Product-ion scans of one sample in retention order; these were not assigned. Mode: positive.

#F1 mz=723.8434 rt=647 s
87.045,0.273
117.091,0.191
261.167,0.120
283.265,1.000
284.265,0.233
286.860,0.113
389.256,0.216
685.438,0.355
720.573,0.101
720.633,0.426
721.512,0.211
721.577,0.298
721.639,0.247
723.841,0.401

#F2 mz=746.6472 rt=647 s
157.122,0.067
309.279,1.000
310.283,0.182
676.582,0.301
677.593,0.164
678.592,0.069
725.498,0.122
726.169,0.110
726.512,0.091
743.559,0.179
743.610,0.069
744.494,0.150
744.555,0.215
746.651,0.543

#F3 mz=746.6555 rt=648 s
309.279,1.000
310.285,0.192
676.581,0.426
677.590,0.265
683.513,0.091
725.491,0.162
725.831,0.099
726.166,0.112
743.562,0.146
744.157,0.125
744.506,0.118
744.570,0.179
744.834,0.261
746.649,0.467

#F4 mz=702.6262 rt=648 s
186.125,0.107
309.279,1.000
310.286,0.142
344.911,0.126
365.140,0.418
653.394,0.107
698.952,0.243
699.463,0.489
699.526,0.245
699.979,0.262
700.481,0.231
700.592,0.111
700.972,0.109
702.627,0.437

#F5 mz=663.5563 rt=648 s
203.133,0.016
253.192,0.014
309.281,0.122
310.281,0.036
311.298,0.056
337.105,0.039
541.818,0.018
660.427,0.015
660.545,0.049
661.455,0.075
661.526,0.077
661.769,0.036
661.960,0.023
663.553,1.000

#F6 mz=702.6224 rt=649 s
309.283,1.000
310.283,0.157
311.290,0.116
361.249,0.127
365.136,0.309
617.432,0.157
698.960,0.187
699.158,0.129
699.464,0.499
699.568,0.319
699.983,0.354
700.497,0.175
700.556,0.190
702.625,0.552

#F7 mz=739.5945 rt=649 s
195.101,0.102
337.098,0.115
429.275,0.123
455.316,0.647
456.313,0.293
676.586,0.391
735.448,0.123
735.479,0.126
735.830,0.130
736.458,0.402
737.465,0.119
737.529,0.169
737.570,0.220
739.590,1.000

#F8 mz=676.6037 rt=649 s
283.191,0.059
283.262,0.887
284.263,0.195
285.264,0.049
319.185,0.069
320.193,0.064
337.105,0.473
338.108,0.128
365.135,1.000
366.138,0.198
417.258,0.052
673.534,0.194
674.527,0.061
676.600,0.616

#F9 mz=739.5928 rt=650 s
399.228,0.106
401.231,0.122
455.314,0.557
456.319,0.136
457.319,0.129
676.598,0.160
690.443,0.097
736.467,0.311
736.581,0.174
736.683,0.101
737.465,0.174
737.498,0.207
737.556,0.144
739.586,1.000

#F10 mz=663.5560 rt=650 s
229.137,0.018
232.906,0.018
233.178,0.017
283.268,0.019
309.274,0.057
310.271,0.021
311.291,0.042
319.193,0.018
570.813,0.018
660.537,0.045
661.447,0.072
661.537,0.069
661.786,0.072
663.552,1.000

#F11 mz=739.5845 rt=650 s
273.198,0.093
402.230,0.137
438.790,0.099
455.313,0.706
676.581,0.192
683.505,0.087
689.446,0.085
735.480,0.199
735.519,0.116
736.449,0.412
736.558,0.104
737.485,0.137
737.585,0.184
739.592,1.000

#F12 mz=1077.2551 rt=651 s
87.045,0.066
159.124,0.027
186.960,0.044
233.179,0.040
563.376,0.036
669.423,0.030
738.531,0.037
796.561,0.028
1073.756,0.116
1074.283,0.182
1074.779,0.132
1075.270,0.129
1075.715,0.253
1077.248,1.000

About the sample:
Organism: Homo sapiens
MS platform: maXis
Material: feces
Project: Danone fermentation study
